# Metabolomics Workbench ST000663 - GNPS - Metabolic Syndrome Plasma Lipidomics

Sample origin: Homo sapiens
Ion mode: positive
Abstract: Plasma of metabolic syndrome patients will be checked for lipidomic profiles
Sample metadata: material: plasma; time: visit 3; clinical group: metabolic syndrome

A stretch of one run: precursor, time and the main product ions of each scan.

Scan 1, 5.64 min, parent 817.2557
59.064,8
179.102,8
184.072,35
219.173,22
220.176,4
233.191,2
409.433,2
503.334,5
558.280,11
594.457,9
730.528,81
730.562,3
754.518,10
758.569,13
786.028,3
800.532,50
802.539,3
803.539,20
804.525,13
817.256,100

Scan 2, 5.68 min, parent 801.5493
203.142,5
219.174,100
560.272,1
566.356,2
616.333,1
672.399,2
728.459,7
784.522,34
798.976,2
801.546,61

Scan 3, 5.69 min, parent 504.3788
133.081,1
138.127,5
156.137,15
180.079,6
220.109,10
238.118,38
325.314,23
422.405,17
424.367,4
504.378,100

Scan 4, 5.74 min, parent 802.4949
203.143,3
219.174,100
220.177,43
729.460,3
784.525,2
785.525,21

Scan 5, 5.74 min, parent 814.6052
184.072,13
755.458,1
756.548,100
780.545,2
781.555,1
814.598,22

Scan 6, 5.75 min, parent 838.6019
184.072,14
578.520,4
778.518,2
780.547,100

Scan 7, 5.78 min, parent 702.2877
184.074,100
267.011,8
281.058,8
341.028,11
355.076,15
371.108,12
445.117,16

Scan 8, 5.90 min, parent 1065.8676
184.073,20
447.363,2
542.472,1
542.500,2
666.482,11
685.030,1
703.534,4
703.569,100
704.586,2
706.577,1
714.579,3
725.552,65
725.619,1
756.504,3
782.531,3
782.559,8
783.548,3
806.093,2

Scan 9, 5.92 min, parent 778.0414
124.999,1
184.074,61
185.077,5
756.550,100
757.560,7
758.562,2

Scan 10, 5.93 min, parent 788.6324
184.073,88
361.275,2
500.316,2
502.327,6
599.498,4
603.534,50
647.498,100
660.417,3
728.515,4
729.501,3
770.613,4
776.579,13
777.583,15
782.564,29
783.569,11

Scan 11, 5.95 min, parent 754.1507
124.998,3
184.073,89
185.079,9
666.463,12
692.497,4
703.571,28
706.532,62
706.574,7
707.537,100
707.583,3
708.545,38
725.554,21
729.582,4
733.558,15
734.538,4
744.539,19
744.578,4
745.503,4
745.530,5
745.564,16
746.534,3
751.567,9

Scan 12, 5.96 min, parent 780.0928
124.998,5
184.072,100
185.074,8
186.080,7
502.320,3
574.478,5
596.466,12
596.489,6
720.463,34
721.467,4
756.527,10
756.551,10
756.576,10
757.553,16
757.583,4
758.529,8
758.557,20
758.586,9
759.537,5
759.571,20
777.572,4
778.531,5

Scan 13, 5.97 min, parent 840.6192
184.073,14
782.564,100

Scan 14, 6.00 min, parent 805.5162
146.980,9
184.073,98
414.265,10
502.339,8
600.505,12
621.492,16
622.483,81
745.466,9
745.499,8
746.480,100
782.555,5
782.574,7
785.560,5

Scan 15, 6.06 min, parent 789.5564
184.071,62
185.080,14
450.300,19
476.317,67
477.318,27
478.327,85
479.337,38
504.340,12
549.486,16
550.324,44
550.497,28
551.324,33
551.347,16
552.349,23
603.524,38
604.531,100
604.555,74
648.512,99
648.545,16
660.907,18
711.415,14
772.589,12

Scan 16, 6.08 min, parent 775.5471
86.098,2
184.073,33
185.077,6
208.030,1
504.498,7
522.518,11
522.534,7
603.541,8
684.457,16
733.565,21
775.552,100

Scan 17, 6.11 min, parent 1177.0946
184.075,1
368.186,2
369.351,100
386.379,4
404.388,94
404.712,1
705.594,3
732.548,5
784.581,1
790.740,47
806.555,8
807.569,5
808.592,1
812.566,1
828.537,4
828.559,4
832.578,1

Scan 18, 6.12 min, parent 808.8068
86.098,2
125.000,6
184.074,100
185.076,44
186.078,20
805.978,15

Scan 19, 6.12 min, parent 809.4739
125.001,3
184.073,100
185.076,27
186.078,11
794.569,7
806.568,4
806.979,3

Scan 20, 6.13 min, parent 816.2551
184.073,26
185.077,3
806.564,73
807.569,100
808.573,63
809.574,1

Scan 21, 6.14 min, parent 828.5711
184.072,8
623.498,9
645.482,84
769.473,100
770.564,4
806.562,9
807.574,8

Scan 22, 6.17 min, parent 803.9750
184.073,50
185.076,4
758.560,1
782.564,100
783.568,96
784.567,4

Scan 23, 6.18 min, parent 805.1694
124.999,2
146.983,2
184.073,90
185.077,14
186.078,5
313.271,3
489.238,3
599.506,7
621.481,46
622.484,4
622.506,2
745.474,40
746.476,6
758.567,36
759.568,50
760.575,18
782.564,60
783.568,100
784.571,80
785.574,37
786.577,10
801.932,2

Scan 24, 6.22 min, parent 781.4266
86.098,1
125.000,3
184.073,100
185.076,18
186.077,8
496.334,2
502.314,1
575.500,1
597.482,1
598.474,2
598.498,2
722.472,3
722.493,2
758.565,42
759.571,73
760.573,97
761.575,66
762.576,19
762.642,2

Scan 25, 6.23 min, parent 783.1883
86.098,3
125.000,6
184.073,100
185.075,2
496.337,2
780.048,5
781.606,1

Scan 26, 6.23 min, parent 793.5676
86.097,2
124.999,3
184.072,100
185.075,15
186.078,2
624.514,6
745.463,2
758.529,1
758.567,19
759.517,2
759.571,37
760.573,23
761.563,5
761.582,4
782.560,23
783.564,22
783.587,4
784.572,25
785.567,21
786.577,8
786.609,4
787.569,4

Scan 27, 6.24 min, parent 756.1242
86.097,3
104.110,3
125.000,6
184.072,100
184.098,6
737.579,4

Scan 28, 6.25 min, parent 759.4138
86.097,2
125.000,6
184.073,100
185.075,19
496.334,1
756.132,1
757.123,7

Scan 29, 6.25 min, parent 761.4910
86.096,2
125.000,4
184.072,100
185.075,37
186.076,24
187.077,3
759.117,2

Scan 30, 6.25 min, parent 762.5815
184.072,15
185.075,7
186.077,8
187.079,1
762.577,100
